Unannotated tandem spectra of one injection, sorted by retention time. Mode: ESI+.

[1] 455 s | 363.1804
157.102, int 192
171.117, int 223
267.137, int 218
285.149, int 232
299.165, int 243
303.160, int 197
317.176, int 243
331.155, int 210
345.170, int 460
363.180, int 999

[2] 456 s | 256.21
105.034, int 608
117.055, int 588
149.060, int 999
239.092, int 37
256.206, int 255

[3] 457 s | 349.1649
157.101, int 208
229.122, int 217
271.133, int 231
285.185, int 223
289.143, int 226
303.158, int 204
313.180, int 251
331.154, int 234
331.191, int 405
349.163, int 999

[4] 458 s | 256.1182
100.112, int 12
105.034, int 565
117.055, int 567
133.101, int 13
149.060, int 999
161.096, int 17
179.107, int 15
239.092, int 43
239.127, int 14

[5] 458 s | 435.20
95.086, int 116
109.065, int 119
121.101, int 114
145.102, int 136
157.102, int 129
175.113, int 120
191.107, int 114
403.177, int 165
417.189, int 117
435.206, int 999

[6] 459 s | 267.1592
133.101, int 264
161.097, int 251
189.128, int 325
193.122, int 354
207.102, int 323
207.138, int 816
217.123, int 460
235.133, int 814
249.149, int 297
267.160, int 999

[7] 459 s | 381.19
135.081, int 659
215.108, int 796
285.150, int 652
303.160, int 999
317.177, int 731
331.155, int 749
349.167, int 659
363.182, int 794
364.183, int 717
381.190, int 805

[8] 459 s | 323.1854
105.070, int 330
107.086, int 313
157.102, int 371
203.107, int 330
217.122, int 327
245.117, int 515
287.164, int 380
305.138, int 377
305.174, int 637
323.184, int 999

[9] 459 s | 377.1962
119.086, int 188
145.102, int 185
157.102, int 223
199.112, int 200
201.091, int 183
239.144, int 191
285.149, int 245
299.164, int 205
359.186, int 433
377.195, int 999

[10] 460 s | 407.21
119.086, int 768
121.101, int 654
157.102, int 671
159.117, int 761
171.117, int 677
241.123, int 689
311.164, int 725
329.175, int 802
343.190, int 655
389.197, int 999

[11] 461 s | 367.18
107.085, int 385
145.101, int 397
159.117, int 384
215.107, int 432
229.123, int 512
289.144, int 470
331.190, int 386
335.150, int 437
349.202, int 393
367.175, int 999

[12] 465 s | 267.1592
97.065, int 288
133.101, int 254
161.096, int 237
189.127, int 386
193.122, int 412
207.138, int 833
217.123, int 479
235.133, int 852
249.149, int 356
267.160, int 999

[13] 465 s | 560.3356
89.060, int 77
119.050, int 174
123.081, int 76
139.076, int 60
149.096, int 65
156.103, int 70
173.096, int 62
192.138, int 518
542.325, int 91
560.338, int 999

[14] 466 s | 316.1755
87.044, int 81
93.070, int 58
117.055, int 999
121.065, int 266
133.065, int 29
135.081, int 44
153.091, int 22
165.091, int 141
221.118, int 37
299.149, int 62

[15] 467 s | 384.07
91.054, int 12
100.076, int 27
119.049, int 402
120.052, int 188
192.138, int 999
193.142, int 972

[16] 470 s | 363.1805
81.070, int 170
95.086, int 172
188.923, int 221
285.149, int 235
299.164, int 207
303.160, int 191
317.174, int 211
331.155, int 166
345.170, int 328
363.179, int 999

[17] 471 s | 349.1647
171.117, int 192
173.096, int 219
243.139, int 196
271.135, int 276
271.167, int 211
303.159, int 198
313.179, int 220
331.154, int 410
331.191, int 340
349.163, int 999

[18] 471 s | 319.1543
119.086, int 182
159.117, int 168
171.117, int 261
185.133, int 195
227.143, int 202
259.134, int 192
273.149, int 445
301.144, int 414
301.180, int 246
319.154, int 999

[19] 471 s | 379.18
135.081, int 795
145.102, int 922
157.101, int 943
213.128, int 884
259.133, int 776
273.150, int 772
301.143, int 859
315.159, int 800
361.163, int 841
361.204, int 999

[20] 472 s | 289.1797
95.049, int 188
109.065, int 554
109.101, int 258
151.076, int 999
171.118, int 148
187.112, int 178
229.123, int 145
271.133, int 160
271.169, int 250
289.180, int 649

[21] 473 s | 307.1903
109.101, int 214
145.102, int 165
151.076, int 153
187.112, int 152
247.169, int 153
271.169, int 214
275.094, int 157
275.128, int 152
289.180, int 771
307.190, int 999

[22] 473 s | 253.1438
113.060, int 248
133.102, int 159
141.055, int 503
175.112, int 228
193.123, int 155
197.081, int 189
207.138, int 374
221.118, int 999
235.133, int 153
253.144, int 516

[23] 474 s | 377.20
107.085, int 185
199.112, int 187
225.128, int 192
281.154, int 184
299.165, int 280
313.180, int 214
341.175, int 193
345.170, int 254
359.186, int 299
377.196, int 999

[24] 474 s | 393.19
107.086, int 194
143.086, int 185
145.102, int 185
241.124, int 169
255.140, int 175
301.145, int 191
315.161, int 183
347.187, int 291
361.166, int 212
393.190, int 999

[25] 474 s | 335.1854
119.086, int 313
133.101, int 268
145.101, int 311
149.096, int 270
159.117, int 299
243.138, int 316
271.169, int 322
289.180, int 260
317.175, int 534
335.185, int 999

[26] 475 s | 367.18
109.065, int 289
119.086, int 398
133.101, int 384
215.108, int 291
229.123, int 376
247.134, int 290
271.135, int 336
335.150, int 348
349.203, int 306
367.175, int 999

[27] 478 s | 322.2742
101.060, int 748
118.086, int 597
130.086, int 409
184.133, int 514
186.149, int 383
198.149, int 173
252.196, int 418
254.212, int 865
305.175, int 125
322.274, int 999

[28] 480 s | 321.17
119.086, int 225
121.101, int 249
145.101, int 245
215.144, int 233
243.139, int 237
257.154, int 259
261.149, int 229
275.164, int 300
303.159, int 479
321.169, int 999

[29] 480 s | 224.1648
113.964, int 33
141.959, int 38
152.108, int 24
159.969, int 39
163.099, int 21
164.107, int 158
178.123, int 39
200.973, int 24
206.154, int 532
224.165, int 999

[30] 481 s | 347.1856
107.085, int 123
119.086, int 130
199.112, int 121
205.122, int 147
269.152, int 117
283.168, int 148
291.123, int 377
301.180, int 161
329.175, int 221
347.185, int 999

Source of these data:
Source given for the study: environmental samples
Mass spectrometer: Q Exactive
Material: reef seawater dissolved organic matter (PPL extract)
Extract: solid-phase extraction (PPL)
Setting: coral reef, Moorea
Title: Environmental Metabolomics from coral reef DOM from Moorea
